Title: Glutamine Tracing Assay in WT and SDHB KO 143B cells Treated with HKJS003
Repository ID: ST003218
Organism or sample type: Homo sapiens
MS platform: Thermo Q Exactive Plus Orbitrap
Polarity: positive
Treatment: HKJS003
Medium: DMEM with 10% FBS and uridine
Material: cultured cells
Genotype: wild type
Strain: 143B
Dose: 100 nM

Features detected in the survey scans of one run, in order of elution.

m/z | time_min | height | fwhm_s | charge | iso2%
84.045 | 5.60 | 8.8e4 | 42 | - | -
179.100 | 5.60 | 7.9e4 | 14 | - | -
132.056 | 5.60 | 7.7e4 | 10 | - | -
200.165 | 5.60 | 7.5e4 | 33 | - | -
124.041 | 5.60 | 6.1e4 | 20 | - | -
105.074 | 5.60 | 5.3e4 | 39 | - | -
551.632 | 5.60 | 4.1e4 | 11 | - | -
177.090 | 5.63 | 2.4e5 | 19 | - | -
268.104 | 5.63 | 1.8e5 | 19 | - | -
154.097 | 5.63 | 5.0e4 | 10 | - | -
81.045 | 5.65 | 3.1e5 | 416 | - | -
86.094 | 5.65 | 2.9e5 | 19 | - | -
180.028 | 5.65 | 2.3e5 | 14 | - | -
306.060 | 5.65 | 2.0e5 | 16 | - | -
357.203 | 5.65 | 1.8e5 | 14 | - | -
140.037 | 5.65 | 1.6e5 | 17 | - | -
228.113 | 5.65 | 1.2e5 | 17 | - | -
174.014 | 5.65 | 9.9e4 | 16 | - | -
122.097 | 5.65 | 8.6e4 | 40 | - | -
202.119 | 5.65 | 7.6e4 | 13 | - | -
160.097 | 5.65 | 6.3e4 | 13 | - | -
263.133 | 5.65 | 6.0e4 | 43 | - | -
205.120 | 5.65 | 5.3e4 | 13 | - | -
236.165 | 5.65 | 5.2e4 | 14 | - | -
208.134 | 5.65 | 4.9e4 | 17 | - | -
86.099 | 5.68 | 3.5e5 | 31 | - | -
132.091 | 5.68 | 2.3e5 | 11 | - | -
193.095 | 5.68 | 1.2e5 | 44 | - | -
89.108 | 5.68 | 1.0e5 | 79 | - | -
97.065 | 5.68 | 8.9e4 | 9 | - | -
155.129 | 5.68 | 7.7e4 | 19 | - | -
300.202 | 5.68 | 6.4e4 | 16 | - | -
205.121 | 5.68 | 6.1e4 | 10 | - | -
171.153 | 5.68 | 6.1e4 | 23 | - | -
224.102 | 5.68 | 5.3e4 | 14 | - | -
420.222 | 5.68 | 5.3e4 | 10 | - | -
307.044 | 5.70 | 3.4e5 | 19 | - | -
200.049 | 5.70 | 1.9e5 | 24 | - | -
106.087 | 5.70 | 1.8e5 | 11 | - | -
269.088 | 5.70 | 1.7e5 | 14 | - | -
174.132 | 5.70 | 1.4e5 | 13 | - | -
174.127 | 5.70 | 1.2e5 | 31 | - | -
475.321 | 5.70 | 9.0e4 | 43 | - | -
310.035 | 5.70 | 7.8e4 | 13 | - | -
75.100 | 5.72 | 4.1e5 | 122 | - | -
118.065 | 5.72 | 2.5e5 | 9 | - | -
79.042 | 5.72 | 2.2e5 | 20 | - | -
139.040 | 5.72 | 2.1e5 | 16 | - | -
115.076 | 5.72 | 1.2e5 | 16 | - | -
294.061 | 5.72 | 1.1e5 | 16 | - | -
142.123 | 5.72 | 1.0e5 | 26 | - | -
309.038 | 5.72 | 9.5e4 | 13 | - | -
169.134 | 5.72 | 7.0e4 | 10 | - | -
209.154 | 5.72 | 6.6e4 | 31 | - | -
118.082 | 5.75 | 4.8e5 | 9 | - | -
80.050 | 5.75 | 4.6e5 | 17 | - | -
72.081 | 5.75 | 3.5e5 | 14 | - | -
222.116 | 5.75 | 2.3e5 | 39 | - | -
300.121 | 5.75 | 1.0e5 | 16 | - | -
116.053 | 5.75 | 8.8e4 | 90 | - | -
214.099 | 5.75 | 8.6e4 | 19 | - | -
70.074 | 5.75 | 8.2e4 | 7 | - | -
219.080 | 5.75 | 8.0e4 | 26 | - | -
388.254 | 5.75 | 5.3e4 | 16 | - | -
150.051 | 5.77 | 3.5e5 | 9 | - | -
118.093 | 5.77 | 2.6e5 | 16 | - | -
85.029 | 5.77 | 2.6e5 | 10 | - | -
132.092 | 5.77 | 2.4e5 | 13 | - | -
118.079 | 5.77 | 1.8e5 | 20 | - | -
150.067 | 5.77 | 1.7e5 | 13 | - | -
236.124 | 5.77 | 1.6e5 | 37 | - | -
235.165 | 5.77 | 1.1e5 | 10 | - | -
105.045 | 5.77 | 1.1e5 | 27 | - | -
118.045 | 5.77 | 1.1e5 | 11 | - | -
105.050 | 5.77 | 1.1e5 | 17 | - | -
82.066 | 5.77 | 1.0e5 | 21 | - | -
337.073 | 5.77 | 8.5e4 | 6 | - | -
391.284 | 5.77 | 7.7e4 | 129 | - | -
334.093 | 5.77 | 7.2e4 | 14 | - | -
377.229 | 5.77 | 6.0e4 | 24 | - | -
254.007 | 5.77 | 5.5e4 | 13 | - | -
192.138 | 5.79 | 7.3e4 | 17 | - | -
434.217 | 5.79 | 6.6e4 | 10 | - | -
732.554 | 5.79 | 6.1e4 | 13 | - | -
194.022 | 5.82 | 5.1e5 | 19 | - | -
134.031 | 5.82 | 1.9e5 | 10 | - | -
105.001 | 5.82 | 1.7e5 | 10 | - | -
280.139 | 5.82 | 1.6e5 | 17 | - | -
100.022 | 5.82 | 1.0e5 | 10 | - | -
355.029 | 5.82 | 9.2e4 | 10 | - | -
131.156 | 5.82 | 7.6e4 | 14 | - | -
574.129 | 5.82 | 7.0e4 | 20 | - | -
213.160 | 5.82 | 7.0e4 | 142 | - | -
209.069 | 5.82 | 6.7e4 | 16 | - | -
213.094 | 5.82 | 5.9e4 | 40 | - | -
614.484 | 5.82 | 5.8e4 | 30 | - | -
321.079 | 5.82 | 5.7e4 | 13 | - | -
115.022 | 5.82 | 4.7e4 | 7 | - | -
159.092 | 5.84 | 5.0e5 | 14 | - | -
119.084 | 5.84 | 3.3e5 | 16 | - | -
